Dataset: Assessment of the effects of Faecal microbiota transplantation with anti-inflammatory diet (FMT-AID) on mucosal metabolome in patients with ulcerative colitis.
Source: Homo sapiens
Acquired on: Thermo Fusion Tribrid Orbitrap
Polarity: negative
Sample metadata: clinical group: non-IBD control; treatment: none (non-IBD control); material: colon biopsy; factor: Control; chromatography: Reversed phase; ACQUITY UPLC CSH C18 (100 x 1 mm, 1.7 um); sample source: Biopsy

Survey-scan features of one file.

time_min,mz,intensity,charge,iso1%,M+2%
5.76,226.028,3.0e4,-,-,-
5.76,145.923,2.2e4,-,-,-
5.76,190.056,1.6e4,-,-,-
5.76,146.025,1.5e4,-,-,-
5.76,284.162,1.4e4,-,-,-
5.76,147.032,1.3e4,-,-,-
5.76,304.044,1.1e4,-,-,-
5.76,190.021,1.1e4,-,-,-
5.76,188.035,8.9e3,-,-,-
5.76,174.960,8.4e3,-,-,-
5.76,627.123,8.2e3,-,-,-
5.76,224.057,6.2e3,-,-,-
5.76,111.045,6.0e3,-,-,-
5.79,326.026,5.6e4,-,-,-
5.79,320.009,2.5e4,-,-,-
5.79,387.997,2.0e4,-,-,-
5.79,582.191,1.7e4,-,-,-
5.79,301.998,1.7e4,-,-,-
5.79,307.987,1.6e4,-,-,-
5.79,220.062,1.4e4,-,-,-
5.79,228.025,1.1e4,-,-,-
5.79,357.089,1.1e4,-,-,-
5.79,321.966,9.5e3,-,-,-
5.79,196.062,7.0e3,-,-,-
5.82,206.046,8.9e4,-,-,-
5.82,234.041,4.6e4,-,-,-
5.82,91.001,3.5e4,-,-,-
5.82,228.028,3.2e4,-,-,-
5.82,434.026,2.0e4,-,-,-
5.82,267.026,1.9e4,-,-,-
5.82,417.036,1.9e4,-,-,-
5.82,174.056,1.5e4,-,-,-
5.82,335.982,1.2e4,-,-,-
5.85,146.923,3.1e4,-,-,-
5.85,104.954,2.3e4,-,-,-
5.85,236.057,1.3e4,-,-,-
5.85,112.004,7.5e3,-,-,-
5.85,177.056,6.5e3,-,-,-
5.85,139.015,6.2e3,-,-,-
5.88,350.136,1.8e4,-,-,-
5.88,132.868,1.4e4,-,-,-
5.88,607.078,1.4e4,-,-,-
5.88,174.930,6.8e3,-,-,-
5.88,205.087,6.4e3,-,-,-
5.88,244.972,6.3e3,-,-,-
5.90,410.157,4.8e4,-,-,-
5.90,706.286,3.2e4,-,-,-
5.90,484.203,1.9e4,-,-,-
5.90,403.220,1.5e4,-,-,-
5.90,385.874,1.4e4,-,-,-
5.90,283.913,6.2e3,-,-,-
5.93,90.993,3.5e4,-,-,-
5.93,681.285,2.5e4,-,-,-
5.93,229.874,1.9e4,-,-,-
5.93,656.363,1.6e4,-,-,-
5.93,342.167,9.8e3,-,-,-
5.93,93.034,8.8e3,-,-,-
5.93,236.927,8.0e3,-,-,-
5.93,131.947,5.9e3,-,-,-
5.96,182.046,4.3e4,-,-,-
5.96,91.013,4.2e4,-,-,-
5.96,472.241,1.1e4,-,-,-
5.96,116.942,8.2e3,-,-,-
5.96,96.961,7.7e3,-,-,-
5.96,205.933,6.9e3,-,-,-
5.96,248.078,5.6e3,-,-,-
5.99,281.112,1.9e4,-,-,-
5.99,470.166,1.8e4,-,-,-
5.99,250.033,1.2e4,-,-,-
5.99,426.561,1.0e4,-,-,-
5.99,195.989,8.1e3,-,-,-
5.99,311.935,7.4e3,-,-,-
6.02,206.973,3.3e4,-,-,-
6.02,218.982,2.6e4,-,-,-
6.02,208.934,8.0e3,-,-,-
6.02,150.980,7.7e3,-,-,-
6.02,497.569,7.3e3,-,-,-
6.02,190.888,7.1e3,-,-,-
6.02,187.007,6.8e3,-,-,-
6.02,168.991,6.4e3,-,-,-
6.02,90.908,6.4e3,-,-,-
6.05,316.532,2.0e4,-,-,-
6.05,215.083,1.8e4,-,-,-
6.05,170.833,6.9e3,-,-,-
6.05,190.946,6.4e3,-,-,-
6.05,159.979,6.3e3,-,-,-
6.08,289.065,7.6e4,-,-,-
6.08,146.923,3.2e4,-,-,-
6.08,529.263,1.5e4,-,-,-
6.08,460.108,1.5e4,-,-,-
6.08,189.077,1.1e4,-,-,-
6.08,174.960,8.5e3,-,-,-
6.08,132.012,7.8e3,-,-,-
6.08,676.093,6.1e3,-,-,-
6.08,166.943,5.9e3,-,-,-
6.11,605.316,3.4e4,-,-,-
6.11,91.013,3.4e4,-,-,-
6.11,155.035,9.9e3,-,-,-
6.11,224.999,7.7e3,-,-,-
6.11,208.935,7.0e3,-,-,-
6.11,257.007,6.9e3,-,-,-
6.11,649.082,6.7e3,-,-,-
6.11,628.056,6.0e3,-,-,-
6.11,617.960,5.4e3,-,-,-
6.14,220.065,6.4e4,-,-,-
6.14,293.151,1.2e4,-,-,-
6.14,222.950,1.0e4,-,-,-
6.14,130.929,9.3e3,-,-,-
6.14,211.061,9.2e3,-,-,-
6.14,85.029,8.4e3,-,-,-
6.14,135.902,7.4e3,-,-,-
6.14,240.903,7.2e3,-,-,-
6.14,231.871,6.1e3,-,-,-
6.14,232.932,6.0e3,-,-,-
6.14,310.871,5.4e3,-,-,-
6.17,102.957,5.6e4,-,-,-
6.17,90.994,4.9e4,-,-,-
6.17,295.140,1.9e4,-,-,-
6.17,180.030,1.5e4,-,-,-
6.17,272.967,1.2e4,-,-,-
6.17,112.972,9.7e3,-,-,-
6.17,116.914,8.6e3,-,-,-
6.17,221.082,8.0e3,-,-,-
6.17,96.949,7.4e3,-,-,-
6.17,174.930,6.4e3,-,-,-
6.17,357.873,6.1e3,-,-,-
6.20,191.946,2.9e4,-,-,-
6.20,119.947,2.7e4,-,-,-
6.20,170.046,1.5e4,-,-,-
6.20,411.127,1.4e4,-,-,-
6.20,116.931,1.1e4,-,-,-
6.20,154.996,6.0e3,-,-,-
6.20,324.037,5.1e3,-,-,-
6.23,335.891,5.9e4,-,-,-
6.23,304.914,5.5e4,-,-,-
6.23,178.051,1.4e4,-,-,-
6.23,171.947,1.2e4,-,-,-
6.23,127.076,9.4e3,-,-,-
6.23,163.025,8.1e3,-,-,-
6.23,113.061,8.0e3,-,-,-
6.23,678.358,7.6e3,-,-,-
6.23,314.024,7.6e3,-,-,-
6.23,309.119,6.3e3,-,-,-
6.23,137.991,5.1e3,-,-,-
6.26,440.889,2.4e4,-,-,-
6.26,500.309,2.1e4,-,-,-
6.26,316.887,2.0e4,-,-,-
6.26,413.204,1.6e4,-,-,-
6.26,413.241,1.4e4,-,-,-
6.26,201.077,1.1e4,-,-,-
6.26,162.934,9.7e3,-,-,-
6.26,327.859,8.1e3,-,-,-
6.26,305.018,7.8e3,-,-,-
6.26,403.879,7.8e3,-,-,-
6.26,145.942,7.7e3,-,-,-
6.26,174.982,6.0e3,-,-,-
6.26,104.929,5.4e3,-,-,-
6.29,606.075,6.5e4,-,-,-
6.29,293.115,6.0e4,-,-,-
6.29,91.013,4.1e4,-,-,-
6.29,91.001,2.7e4,-,-,-
6.29,233.103,1.3e4,-,-,-
6.29,489.571,1.1e4,-,-,-
6.29,582.881,8.5e3,-,-,-
6.29,91.099,6.5e3,-,-,-
6.29,237.062,5.9e3,-,-,-
6.29,96.971,4.9e3,-,-,-
6.32,252.088,3.9e4,-,-,-
6.32,178.949,2.8e4,-,-,-
6.32,172.098,2.5e4,-,-,-
6.32,203.093,1.7e4,-,-,-
6.32,220.025,1.1e4,-,-,-
6.32,286.970,1.1e4,-,-,-
6.32,314.209,7.3e3,-,-,-
6.32,208.054,7.2e3,-,-,-
6.32,234.912,6.2e3,-,-,-
6.32,144.030,4.6e3,-,-,-
6.35,91.002,3.6e4,-,-,-
6.35,146.923,3.3e4,-,-,-
6.35,372.902,3.3e4,-,-,-
6.35,435.134,2.7e4,-,-,-
6.35,414.214,1.5e4,-,-,-
6.35,497.273,1.3e4,-,-,-
6.35,112.983,9.6e3,-,-,-
6.35,125.035,9.4e3,-,-,-
6.35,90.908,6.3e3,-,-,-
6.38,90.994,4.3e4,-,-,-
6.38,544.274,1.2e4,-,-,-
6.38,322.905,1.0e4,-,-,-
6.38,176.952,1.0e4,-,-,-
6.38,381.215,9.4e3,-,-,-
6.38,154.919,7.7e3,-,-,-
6.38,452.863,6.9e3,-,-,-
6.38,433.872,5.3e3,-,-,-
6.38,617.960,5.0e3,-,-,-
6.41,175.061,8.5e3,-,-,-
6.41,150.983,8.2e3,-,-,-
6.41,89.015,8.0e3,-,-,-
6.41,257.007,5.9e3,-,-,-
6.41,153.003,5.1e3,-,-,-
6.44,178.978,5.0e4,-,-,-
6.44,146.961,4.6e4,-,-,-
6.44,90.995,2.4e4,-,-,-
6.44,203.087,5.7e3,-,-,-
6.47,91.005,5.5e4,-,-,-
6.47,601.296,1.9e4,-,-,-
6.47,318.146,1.2e4,-,-,-
6.50,175.959,3.8e4,-,-,-
6.50,146.923,3.1e4,-,-,-
6.50,239.056,1.9e4,-,-,-
6.50,168.991,7.5e3,-,-,-
6.50,184.993,7.5e3,-,-,-
6.50,197.082,6.4e3,-,-,-
6.53,872.486,4.8e4,1,41,-
6.53,232.915,1.7e4,-,-,-
6.53,652.082,9.7e3,-,-,-
6.53,443.866,8.7e3,-,-,-
6.53,96.962,8.7e3,-,-,-
6.53,316.188,7.6e3,-,-,-
6.53,320.887,7.5e3,-,-,-
6.53,298.070,6.4e3,-,-,-
6.53,137.036,6.3e3,-,-,-
6.53,163.897,6.1e3,-,-,-
6.53,324.882,5.4e3,-,-,-
6.56,91.013,3.7e4,-,-,-
6.56,121.944,1.1e4,-,-,-
6.56,162.934,9.7e3,-,-,-
6.56,174.960,7.5e3,-,-,-
6.56,280.083,6.9e3,-,-,-
6.56,325.901,5.9e3,-,-,-
6.56,231.871,5.9e3,-,-,-
6.56,520.911,5.0e3,-,-,-
6.59,256.955,3.2e4,-,-,-
6.59,421.013,1.9e4,-,-,-
6.59,243.172,1.5e4,-,-,-
6.59,228.960,1.4e4,-,-,-
6.59,286.177,1.0e4,-,-,-
6.59,268.869,9.8e3,-,-,-
6.59,221.010,8.9e3,-,-,-
6.59,330.204,7.9e3,-,-,-
6.59,137.991,7.7e3,-,-,-
6.59,458.862,7.1e3,-,-,-
6.59,330.899,7.0e3,-,-,-
6.59,292.987,4.7e3,-,-,-
6.61,325.537,1.7e4,-,-,-
6.61,375.130,1.3e4,-,-,-
6.61,300.193,8.8e3,-,-,-
6.61,326.904,8.3e3,-,-,-
6.61,200.986,6.5e3,-,-,-
6.61,195.066,5.8e3,-,-,-
6.64,339.166,1.6e4,-,-,-
6.64,327.072,1.5e4,-,-,-
6.64,528.231,1.4e4,-,-,-
6.64,758.869,1.2e4,-,-,-
6.64,173.540,1.0e4,-,-,-
6.64,233.103,8.3e3,-,-,-
6.64,342.060,5.1e3,-,-,-
6.67,402.134,6.3e4,1,15,-
6.67,246.968,1.5e4,-,-,-
6.67,661.783,1.4e4,-,-,-
6.67,389.041,1.3e4,-,-,-
6.67,246.937,7.5e3,-,-,-
6.67,111.045,5.5e3,-,-,-
6.70,325.862,1.9e4,-,-,-
6.70,177.957,1.7e4,-,-,-
6.70,243.947,1.4e4,-,-,-
6.70,628.057,6.5e3,-,-,-
6.70,201.906,5.9e3,-,-,-
6.70,354.957,5.6e3,-,-,-
6.70,234.912,5.6e3,-,-,-
6.73,129.976,9.0e4,-,-,-
6.73,188.093,8.2e4,-,-,-
6.73,164.927,5.0e4,-,-,-
6.73,181.048,2.4e4,-,-,-
6.73,174.951,1.6e4,-,-,-
6.73,472.241,1.5e4,-,-,-
6.73,784.151,9.3e3,-,-,-
6.73,143.935,9.3e3,-,-,-
6.73,353.146,8.4e3,-,-,-
6.73,134.865,8.0e3,-,-,-
6.73,160.893,7.9e3,-,-,-
6.73,100.926,7.2e3,-,-,-
6.73,91.099,5.7e3,-,-,-
6.76,149.024,4.3e4,-,-,-
6.76,456.247,3.5e4,-,-,-
6.76,376.151,1.3e4,-,-,-
6.76,362.176,1.2e4,-,-,-
6.76,458.078,1.0e4,-,-,-
6.76,162.934,9.6e3,-,-,-
6.76,174.982,6.3e3,-,-,-
6.79,91.013,4.3e4,-,-,-
6.79,91.006,3.4e4,-,-,-
6.79,174.002,2.5e4,-,-,-
6.79,166.924,1.6e4,-,-,-
6.79,89.034,1.4e4,-,-,-
6.79,213.077,1.3e4,-,-,-
6.79,384.875,1.1e4,-,-,-
6.79,289.934,1.0e4,-,-,-
6.79,84.990,6.8e3,-,-,-
6.79,520.910,6.5e3,-,-,-
6.79,208.054,6.0e3,-,-,-
6.82,514.894,1.7e4,-,-,-
6.82,209.085,1.4e4,-,-,-
6.82,587.030,1.1e4,-,-,-
6.82,222.950,9.8e3,-,-,-
6.82,576.864,9.5e3,-,-,-
6.82,336.891,7.1e3,-,-,-
6.82,394.891,6.3e3,-,-,-
6.82,237.062,5.9e3,-,-,-
6.85,327.118,2.3e4,-,-,-
6.85,743.406,1.7e4,-,-,-
6.85,326.209,1.1e4,-,-,-
6.85,502.118,1.0e4,-,-,-
6.85,286.909,5.1e3,-,-,-
6.88,266.036,8.4e3,-,-,-
6.88,490.817,6.7e3,-,-,-
6.88,102.949,6.3e3,-,-,-
6.88,139.015,6.2e3,-,-,-
6.88,109.029,5.9e3,-,-,-
6.88,617.960,5.3e3,-,-,-
6.91,243.172,3.9e4,-,-,-
6.91,385.246,3.4e4,-,-,-
6.91,215.093,1.6e4,-,-,-
6.91,88.004,1.4e4,-,-,-
6.91,678.297,1.4e4,-,-,-
6.91,229.119,9.5e3,-,-,-
6.91,177.056,6.8e3,-,-,-
6.91,259.023,5.4e3,-,-,-
6.94,208.935,6.8e3,-,-,-
6.94,198.041,5.4e3,-,-,-
6.97,154.014,1.8e4,-,-,-
6.97,306.938,1.3e4,-,-,-
6.97,344.183,1.1e4,-,-,-
6.97,174.960,1.0e4,-,-,-
6.97,500.273,1.0e4,-,-,-
6.97,237.908,8.8e3,-,-,-
6.97,162.077,7.5e3,-,-,-
6.97,357.215,7.4e3,-,-,-
6.97,112.004,7.2e3,-,-,-
6.97,215.052,6.7e3,-,-,-
6.97,323.029,6.0e3,-,-,-
6.97,427.859,5.4e3,-,-,-
7.00,652.295,5.5e4,1,37,-
7.00,114.990,1.3e4,-,-,-
7.00,142.925,7.2e3,-,-,-
7.00,132.012,7.1e3,-,-,-
7.00,252.904,7.0e3,-,-,-
7.00,231.871,6.8e3,-,-,-
7.00,204.030,6.7e3,-,-,-
7.00,226.996,5.0e3,-,-,-
7.03,394.162,7.5e4,1,21,-
7.03,91.005,5.3e4,-,-,-
7.03,91.013,2.7e4,-,-,-
7.03,383.192,1.9e4,-,-,-
7.03,219.952,1.6e4,-,-,-
7.06,363.120,2.3e4,-,-,-
7.06,176.960,1.6e4,-,-,-
7.06,909.444,1.3e4,-,-,-
7.06,183.030,1.3e4,-,-,-
7.06,840.375,1.0e4,-,-,-
7.06,630.263,8.7e3,-,-,-
7.06,116.931,6.4e3,-,-,-
7.09,241.119,4.3e4,-,-,-
7.09,547.289,3.3e4,-,-,-
7.09,358.199,2.2e4,-,-,-
7.09,784.495,1.9e4,-,-,-
7.09,184.993,6.7e3,-,-,-
7.12,91.013,4.3e4,-,-,-
7.12,146.923,3.4e4,-,-,-
7.12,90.993,2.8e4,-,-,-
7.12,615.347,2.7e4,-,-,-
7.12,544.278,2.2e4,-,-,-
7.12,233.007,2.0e4,-,-,-
7.12,330.204,1.8e4,-,-,-
7.12,193.014,1.3e4,-,-,-
7.12,193.952,1.1e4,-,-,-
7.12,248.078,8.3e3,-,-,-
7.12,218.963,7.9e3,-,-,-
7.12,305.018,6.9e3,-,-,-
7.12,227.894,6.2e3,-,-,-
7.12,205.087,6.0e3,-,-,-
7.12,359.853,5.9e3,-,-,-
7.12,277.877,5.2e3,-,-,-
7.15,154.996,7.9e3,-,-,-
7.15,172.061,5.7e3,-,-,-
7.18,158.082,6.4e4,-,-,-
7.18,586.252,3.9e4,-,-,-
7.18,421.137,3.0e4,-,-,-
7.18,375.131,1.5e4,-,-,-
7.18,139.040,8.5e3,-,-,-
7.18,401.241,7.3e3,-,-,-
7.18,379.922,5.8e3,-,-,-
7.21,659.254,3.9e4,1,27,-
7.21,215.922,1.5e4,-,-,-
7.21,508.877,1.5e4,-,-,-
7.21,438.567,1.4e4,-,-,-
7.21,401.204,1.4e4,-,-,-
7.21,161.082,6.6e3,-,-,-
7.21,91.099,6.2e3,-,-,-
7.21,176.035,6.1e3,-,-,-
